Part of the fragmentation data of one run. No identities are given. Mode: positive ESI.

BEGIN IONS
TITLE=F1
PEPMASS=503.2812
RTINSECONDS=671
132.995 15
162.050 13
244.844 13
270.034 14
320.890 16
416.231 13
436.230 16
457.276 26
501.331 14
503.283 100
END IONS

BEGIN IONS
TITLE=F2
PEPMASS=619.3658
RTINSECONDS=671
176.087 12
226.946 13
250.972 14
559.562 15
571.479 14
573.357 15
578.367 12
616.496 16
617.574 12
619.364 100
END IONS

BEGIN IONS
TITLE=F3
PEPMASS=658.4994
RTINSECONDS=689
75.059 10
218.081 13
347.101 10
546.381 11
546.425 9
547.400 11
589.472 11
590.479 9
655.477 9
658.497 100
END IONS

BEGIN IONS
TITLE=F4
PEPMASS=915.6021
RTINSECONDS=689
176.066 12
181.086 12
189.078 13
231.132 12
336.923 13
342.726 14
443.229 13
577.938 14
849.412 14
915.601 100
END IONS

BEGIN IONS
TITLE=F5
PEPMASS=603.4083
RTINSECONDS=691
107.967 30
163.040 15
192.993 15
195.175 15
313.203 26
383.146 19
439.210 18
475.438 15
495.264 28
603.400 100
END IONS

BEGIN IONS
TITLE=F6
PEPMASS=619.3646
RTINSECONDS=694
135.006 17
178.049 14
233.079 14
242.923 13
251.168 14
284.264 13
341.028 14
537.426 13
586.913 15
619.366 100
END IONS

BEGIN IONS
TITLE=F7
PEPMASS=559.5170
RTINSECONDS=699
125.016 15
135.005 14
180.907 13
218.986 16
224.918 13
226.950 18
515.319 17
537.854 13
557.490 15
559.519 100
END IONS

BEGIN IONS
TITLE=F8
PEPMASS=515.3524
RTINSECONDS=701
175.035 20
205.198 13
255.226 14
256.263 15
283.265 20
284.267 25
343.912 13
470.349 20
471.288 14
515.359 100
END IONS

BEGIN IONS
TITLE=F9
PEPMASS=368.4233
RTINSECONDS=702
89.991 5
175.034 6
184.891 5
189.074 7
234.099 6
264.144 6
284.300 6
322.137 5
324.326 13
368.424 100
END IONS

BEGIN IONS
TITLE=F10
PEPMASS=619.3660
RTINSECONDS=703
95.089 15
97.061 14
118.987 14
389.239 15
402.333 13
517.326 16
573.344 14
596.365 15
598.372 15
619.367 100
END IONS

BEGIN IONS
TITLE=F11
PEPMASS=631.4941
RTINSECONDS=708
144.007 14
226.948 20
418.249 30
474.314 100
475.318 56
530.377 63
531.376 43
532.376 14
586.435 67
587.438 37
END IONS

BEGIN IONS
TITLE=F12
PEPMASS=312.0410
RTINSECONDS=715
111.082 46
158.964 44
174.057 36
175.034 40
176.066 100
184.985 37
186.058 63
216.101 40
268.301 43
293.150 39
END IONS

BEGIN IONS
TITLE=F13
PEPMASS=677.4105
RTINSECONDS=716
141.863 20
175.030 16
197.121 14
216.924 16
282.925 14
363.160 14
402.728 14
484.964 14
573.363 20
677.409 100
END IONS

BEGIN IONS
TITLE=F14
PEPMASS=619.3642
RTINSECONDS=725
140.079 11
177.040 13
184.901 12
216.924 16
296.903 13
346.242 11
616.574 16
617.344 11
617.406 14
619.359 100
END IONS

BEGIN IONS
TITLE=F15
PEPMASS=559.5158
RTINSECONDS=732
82.942 15
85.100 12
90.979 16
139.071 13
162.053 17
190.900 13
218.917 14
516.329 15
557.446 22
559.515 100
END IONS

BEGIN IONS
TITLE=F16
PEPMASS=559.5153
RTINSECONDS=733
135.001 30
182.982 12
202.944 14
216.923 18
296.995 13
307.187 12
309.901 14
515.336 30
557.441 13
559.514 100
END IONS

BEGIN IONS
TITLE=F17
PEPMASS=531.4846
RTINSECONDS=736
80.946 11
87.979 12
161.021 13
172.042 10
179.107 11
226.948 11
241.101 10
260.159 11
378.993 11
531.487 100
END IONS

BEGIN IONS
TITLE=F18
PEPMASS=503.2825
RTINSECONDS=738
162.054 14
162.997 12
175.049 12
184.880 12
302.163 14
399.234 20
457.276 27
501.305 12
501.376 20
503.282 100
END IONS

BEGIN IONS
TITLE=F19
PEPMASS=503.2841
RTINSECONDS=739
138.119 17
138.903 12
176.065 26
200.074 12
399.232 17
403.233 13
457.277 40
458.279 36
472.547 12
503.278 100
END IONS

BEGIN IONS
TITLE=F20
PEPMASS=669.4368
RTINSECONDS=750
80.948 18
226.950 23
252.876 15
260.936 15
270.977 27
282.270 17
290.922 15
311.291 30
400.999 16
669.439 100
END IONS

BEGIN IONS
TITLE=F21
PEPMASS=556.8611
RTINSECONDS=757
87.042 20
148.040 21
157.117 19
216.922 57
226.950 100
232.909 20
350.997 21
352.905 51
487.064 23
554.331 37
END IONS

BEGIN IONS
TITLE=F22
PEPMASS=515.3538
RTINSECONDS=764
90.975 25
134.021 13
176.067 14
186.886 14
199.068 14
206.888 13
512.500 13
513.346 16
513.500 15
515.351 100
END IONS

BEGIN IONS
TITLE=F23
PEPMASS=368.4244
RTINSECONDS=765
140.932 6
176.066 10
203.150 7
209.115 8
324.325 10
325.213 8
325.342 9
339.283 8
340.712 7
368.422 100
END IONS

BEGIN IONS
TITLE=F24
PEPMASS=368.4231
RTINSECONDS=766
95.050 8
96.080 9
144.989 9
157.177 10
160.834 11
176.072 8
324.327 10
325.322 12
338.375 10
368.425 100
END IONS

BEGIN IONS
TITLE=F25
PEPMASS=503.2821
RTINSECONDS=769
107.968 10
341.237 11
365.136 11
373.180 12
399.229 10
400.228 13
457.274 18
458.302 19
459.305 11
503.282 100
END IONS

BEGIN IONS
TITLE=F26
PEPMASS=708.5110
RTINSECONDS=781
495.269 56
496.269 18
551.328 93
552.334 58
607.391 98
608.394 32
609.395 13
663.454 100
664.455 41
665.456 11
END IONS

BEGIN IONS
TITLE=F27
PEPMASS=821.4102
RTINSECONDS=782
156.137 15
156.153 9
160.182 8
265.173 8
313.213 8
665.483 10
685.434 100
686.438 50
687.439 18
817.624 8
END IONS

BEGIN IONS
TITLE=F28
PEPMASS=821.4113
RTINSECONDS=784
156.077 7
156.110 7
156.138 12
157.145 7
158.099 7
495.320 7
685.434 100
685.527 7
686.440 66
687.432 19
END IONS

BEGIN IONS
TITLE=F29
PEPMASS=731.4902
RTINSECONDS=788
226.947 4
346.805 4
685.441 11
685.534 5
686.356 4
686.438 100
687.440 55
688.447 21
688.502 4
689.441 5
END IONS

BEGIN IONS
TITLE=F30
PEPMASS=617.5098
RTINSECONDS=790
90.976 73
158.967 47
244.860 45
267.054 38
352.896 37
490.301 40
573.356 37
615.584 56
615.630 34
617.513 100
END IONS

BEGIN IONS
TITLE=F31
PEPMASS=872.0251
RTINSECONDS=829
156.811 59
227.177 55
268.938 60
344.956 57
641.073 65
667.565 63
710.590 61
716.420 66
720.847 56
829.982 100
END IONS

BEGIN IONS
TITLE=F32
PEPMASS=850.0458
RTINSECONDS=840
333.932 11
468.789 12
486.445 13
581.603 14
584.786 13
618.535 12
667.862 12
669.811 12
808.003 100
809.003 36
END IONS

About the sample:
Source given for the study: Homo sapiens
Instrument: maXis
Preparation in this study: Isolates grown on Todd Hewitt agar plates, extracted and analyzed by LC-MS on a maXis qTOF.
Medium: Todd Hewitt agar
Material: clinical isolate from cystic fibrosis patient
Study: CF Strains Todd Hewitt Agar
Keywords: Cystic fibrosis, bacterial isolates
